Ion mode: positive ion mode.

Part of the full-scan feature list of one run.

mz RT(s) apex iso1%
532.493 938 6.4e1 -
513.540 938 3.8e1 -
689.700 938 2.9e1 -
567.563 938 8.7e1 -
644.613 938 7.9e1 -
494.471 938 6.6e1 -
614.581 938 5.9e1 -
704.695 938 5.4e1 -
142.992 938 4.9e1 -
158.970 938 3.5e1 -
611.626 939 4.4e1 -
612.649 939 3.7e1 -
613.618 939 2.5e1 -
427.289 939 1.8e1 -
534.505 939 1.0e2 -
600.555 939 7.5e1 -
551.548 939 7.1e1 -
605.581 939 7.0e1 -
647.636 939 5.8e1 -
596.603 940 9.4e1 -
630.595 940 8.5e1 -
498.503 940 6.8e1 -
537.519 940 5.9e1 -
561.522 940 4.8e1 -
514.507 940 4.6e1 -
665.669 940 3.7e1 -
384.350 940 9.2e1 -
609.618 940 7.3e1 -
631.608 940 5.4e1 -
146.985 940 3.1e1 -
504.450 940 2.7e1 -
565.542 941 8.1e1 -
658.627 941 7.7e1 -
635.622 941 5.9e1 -
186.980 941 5.8e1 -
573.493 941 3.0e1 -
553.553 941 8.6e1 -
718.724 941 4.6e1 -
186.156 941 1.8e1 -
570.582 942 4.9e1 -
713.650 942 1.8e1 -
487.341 942 1.7e1 -
616.587 942 1.0e2 -
523.512 942 5.8e1 -
677.664 942 4.4e1 -
539.542 943 7.1e1 -
514.532 943 3.7e1 -
162.908 943 9.9e0 -
602.574 943 1.0e2 -
223.993 943 5.7e1 -
480.455 943 4.3e1 -
117.962 943 1.2e1 -
143.967 944 1.0e2 -
508.489 944 9.1e1 -
677.677 944 5.1e1 -
115.972 944 3.0e1 -
650.650 944 9.2e1 -
567.577 944 8.0e1 -
413.286 944 2.9e1 -
504.440 944 2.4e1 -
114.016 944 2.4e1 -
595.585 945 5.3e1 -
509.512 945 3.1e1 -
284.915 945 1.9e1 -
614.575 945 9.7e1 -
496.498 945 6.8e1 -
659.616 945 5.7e1 -
674.661 946 7.3e1 -
482.473 946 5.8e1 -
484.492 946 5.1e1 -
523.503 946 4.5e1 -
689.668 946 4.1e1 -
488.428 946 1.6e1 -
574.538 946 1.0e2 -
113.017 946 6.4e1 -
484.472 946 4.7e1 -
520.493 947 7.6e1 -
186.989 947 5.0e1 -
511.511 947 4.5e1 -
395.226 947 9.5e1 -
581.590 947 8.9e1 -
619.600 947 8.2e1 -
553.394 947 7.0e1 -
506.476 947 6.6e1 -
142.995 947 3.4e1 -
496.490 948 7.9e1 -
678.683 948 7.3e1 -
553.386 948 7.1e1 -
690.689 948 7.8e1 -
546.504 948 7.7e1 -
714.696 948 3.6e1 -
103.959 948 2.6e1 -
138.985 948 2.4e1 -
673.715 948 2.1e1 -
646.629 949 1.1e2 -
650.662 949 1.1e2 -
534.507 949 9.4e1 55
706.720 949 4.4e1 -
470.478 949 3.7e1 -
758.746 949 1.9e1 -
725.671 949 1.8e1 -
778.729 949 1.7e1 -
602.570 949 1.1e2 -
607.602 949 1.0e2 -
567.568 949 1.0e2 -
635.633 949 7.5e1 -
532.497 949 5.5e1 -
700.673 949 5.2e1 -
670.627 949 4.8e1 -
436.387 949 3.3e1 -
591.564 950 7.2e1 -
498.510 950 7.2e1 -
549.524 950 5.8e1 -
689.679 950 4.6e1 -
598.502 950 3.3e1 -
557.441 950 2.0e1 -
628.579 950 6.9e1 -
672.647 950 6.1e1 -
500.517 950 3.4e1 -
559.505 950 2.9e1 -
101.008 950 1.8e1 -
589.562 951 6.6e1 -
637.647 951 6.5e1 -
663.660 951 5.6e1 -
486.514 951 3.3e1 -
158.968 951 3.1e1 -
726.679 951 2.9e1 -
600.552 951 8.3e1 -
111.519 951 8.1e1 -
628.591 951 7.4e1 -
647.642 951 7.3e1 -
555.570 951 6.8e1 -
624.639 952 1.0e2 -
668.625 952 5.2e1 -
581.580 952 1.0e2 -
586.547 952 5.7e1 -
716.716 952 4.9e1 -
714.676 952 4.1e1 -
565.556 953 8.8e1 -
621.625 953 8.2e1 -
338.351 953 8.0e1 -
140.999 953 7.2e1 -
551.532 953 7.0e1 -
661.640 953 5.0e1 -
112.519 953 4.9e1 -
718.724 953 4.0e1 -
560.518 954 9.3e1 -
583.605 954 6.1e1 -
601.554 954 4.9e1 -
679.678 954 4.7e1 -
110.021 954 1.3e1 -
644.612 954 8.7e1 -
638.666 954 8.3e1 -
728.710 954 2.9e1 -
593.583 955 9.9e1 -
522.511 955 9.9e1 -
186.987 955 4.5e1 -
497.489 955 3.5e1 -
100.013 955 2.9e1 -
466.437 955 2.8e1 -
365.099 955 2.2e1 -
595.599 955 8.2e1 -
678.684 955 7.6e1 -
672.652 955 7.1e1 -
716.701 955 5.0e1 -
684.645 955 4.7e1 -
506.466 955 4.3e1 -
413.277 955 4.3e1 -
782.763 955 1.3e1 -
676.681 956 8.5e1 -
619.591 956 8.0e1 -
609.613 956 7.7e1 -
141.984 956 6.2e1 -
720.719 956 4.3e1 -
139.991 956 1.1e2 -
658.637 956 8.5e1 -
143.962 956 7.6e1 -
558.520 956 4.5e1 -
671.631 956 3.4e1 -
556.574 957 7.0e1 -
546.507 957 6.8e1 -
700.671 957 5.8e1 -
540.555 957 1.0e2 -
664.671 957 9.9e1 -
610.625 957 9.4e1 -
526.539 957 9.1e1 -
523.509 957 5.3e1 -
687.657 957 4.5e1 -
492.464 957 3.7e1 -
100.010 957 2.5e1 -
484.490 958 4.9e1 -
646.628 958 1.1e2 -
575.528 958 6.8e1 -
680.674 958 5.7e1 -
705.730 958 4.5e1 -
142.997 958 2.7e1 -
551.543 959 6.3e1 -
643.608 959 5.1e1 -
407.326 959 3.5e1 -
265.978 959 2.8e1 -
741.703 959 1.5e1 -
548.519 959 1.1e2 -
596.600 959 1.1e2 -
144.986 959 8.9e1 -
226.960 959 7.1e1 -
651.643 960 7.3e1 -
647.625 960 6.8e1 -
677.677 960 5.4e1 -
101.007 960 1.3e1 -
623.630 960 7.4e1 -
661.638 960 6.8e1 -
385.265 960 1.7e1 -
607.593 961 9.0e1 -
510.503 961 8.3e1 -
532.490 961 5.9e1 -
141.984 961 5.0e1 -
687.653 961 4.8e1 -
559.500 961 3.7e1 -
585.478 961 1.9e1 -
165.994 961 1.5e1 -
397.299 961 5.8e1 -
499.507 961 2.4e1 -
565.552 962 9.7e1 -
184.991 962 7.9e1 -
546.508 962 6.7e1 -
649.626 962 6.7e1 -
645.612 962 5.7e1 -
732.731 962 4.2e1 -
740.687 962 2.7e1 -
105.953 962 1.4e1 -
579.566 962 1.0e2 -
614.563 962 7.2e1 -
583.592 962 7.1e1 -
537.515 962 6.6e1 -
547.485 962 5.9e1 -
511.526 962 3.3e1 -
680.703 963 6.2e1 -
615.559 963 5.7e1 -
673.632 963 5.5e1 -
659.621 963 5.3e1 -
112.516 963 3.4e1 -
468.450 963 2.7e1 -
129.988 963 2.1e1 -
534.517 964 8.9e1 -
558.508 964 4.9e1 -
531.443 964 3.2e1 -
634.891 964 1.9e1 -
540.549 964 1.1e2 -
688.670 964 7.0e1 -
100.507 964 6.4e1 -
679.661 964 5.1e1 -
492.468 964 3.2e1 -
100.011 964 2.5e1 -
515.539 964 2.3e1 -
756.722 964 2.1e1 -
761.717 964 1.6e1 -
650.650 965 1.1e2 56
660.643 965 1.1e2 -
520.491 965 6.6e1 -
661.660 965 5.8e1 -
542.568 965 5.3e1 -
560.528 965 8.4e1 -
498.501 965 7.4e1 -
645.620 965 6.7e1 -
712.656 965 3.7e1 -
509.492 965 3.2e1 -
443.321 965 2.7e1 -
638.652 966 9.6e1 -
678.689 966 9.1e1 -
574.535 966 8.9e1 -
612.613 966 7.5e1 -
141.989 966 3.7e1 -
534.504 966 7.9e1 -
617.570 966 7.4e1 -
570.580 966 6.6e1 -
100.511 966 6.1e1 -
603.562 967 7.7e1 -
631.597 967 7.1e1 -
523.504 967 4.6e1 -
581.578 967 9.3e1 -
690.688 967 8.4e1 -
637.642 967 7.6e1 -
103.959 967 2.8e1 -
702.676 968 6.1e1 -
520.482 968 6.0e1 -
759.758 968 1.8e1 -
549.516 968 5.8e1 -
430.917 968 4.1e1 -
626.553 968 3.8e1 -
630.591 969 1.1e2 -
658.633 969 9.3e1 -
551.531 969 5.9e1 -
675.656 969 4.5e1 -
521.486 969 3.4e1 -
679.567 969 1.7e1 -
662.666 969 1.1e2 -
143.963 969 5.7e1 -
102.084 969 1.9e1 -
621.609 970 9.4e1 -
579.567 970 9.3e1 -
651.628 970 7.4e1 -
628.573 970 6.9e1 -
532.482 970 5.2e1 -
623.625 970 8.2e1 -
583.606 970 6.9e1 -
184.989 970 6.7e1 -
537.525 970 4.8e1 -
664.661 971 8.7e1 -
614.566 971 8.5e1 -
496.486 971 7.0e1 -
520.492 971 6.4e1 -
605.587 971 8.5e1 -
702.688 971 6.8e1 -
752.719 971 2.0e1 -
140.999 972 4.5e1 -
609.613 972 9.6e1 -
539.536 972 6.7e1 -
659.616 972 6.4e1 -
541.540 972 6.1e1 -
146.986 972 5.2e1 -
464.429 972 2.0e1 -
522.501 973 9.3e1 -
666.674 973 8.5e1 -
617.574 973 7.3e1 -
569.594 973 6.6e1 -
705.695 973 3.9e1 -
707.673 973 3.3e1 -
579.560 973 8.6e1 -
565.553 973 7.8e1 -
544.486 973 3.7e1 -
527.518 973 3.6e1 -
103.955 973 2.3e1 -
327.245 973 1.5e1 -
536.522 974 1.1e2 -
619.602 974 8.8e1 -
560.528 974 6.8e1 -
546.497 974 6.7e1 -
572.511 974 5.0e1 -
413.274 974 4.1e1 -
112.518 974 2.0e1 -
644.614 974 1.0e2 -
687.639 974 5.0e1 -
429.314 974 1.3e1 -
672.644 975 8.7e1 -
623.629 975 8.5e1 -
563.532 975 6.8e1 -
589.557 975 7.5e1 -
686.656 975 6.8e1 -
537.520 975 5.7e1 -
561.520 975 5.6e1 -
716.733 975 5.3e1 -
547.501 975 5.1e1 -
756.728 975 2.8e1 -
452.424 975 2.2e1 -
562.530 976 1.1e2 -
635.148 976 9.9e1 -
588.543 976 9.6e1 -
676.672 976 9.3e1 -
158.970 976 6.0e1 -
629.596 976 6.0e1 -
265.972 976 5.5e1 -
491.430 976 1.9e1 -
560.513 976 7.9e1 -
656.613 976 7.3e1 -
575.522 976 6.0e1 -
718.714 976 5.8e1 -
139.995 976 5.3e1 -
533.495 976 4.3e1 -
738.677 976 2.8e1 -
226.959 977 1.0e2 -
556.572 977 7.0e1 -
430.912 977 5.5e1 -
464.417 977 1.7e1 -
591.564 977 8.7e1 -
512.519 977 7.1e1 -
694.721 977 5.8e1 -
691.680 977 5.7e1 -
598.627 977 5.4e1 -
595.604 978 8.9e1 -
647.625 978 7.5e1 -
482.458 978 4.4e1 -
145.960 978 2.4e1 -
650.657 978 1.1e2 -
560.520 978 8.6e1 -
663.645 978 6.4e1 -
572.527 978 5.9e1 -
478.455 978 2.3e1 -
113.016 978 1.9e1 -
638.650 979 9.9e1 -
702.677 979 5.3e1 -
677.648 979 5.1e1 -
140.998 979 2.7e1 -
764.682 979 2.1e1 -
571.610 979 2.0e1 -
638.664 979 9.0e1 -
635.625 979 8.5e1 -
670.620 979 6.0e1 -
678.683 980 8.8e1 -
680.690 980 7.1e1 -
508.489 980 6.8e1 -
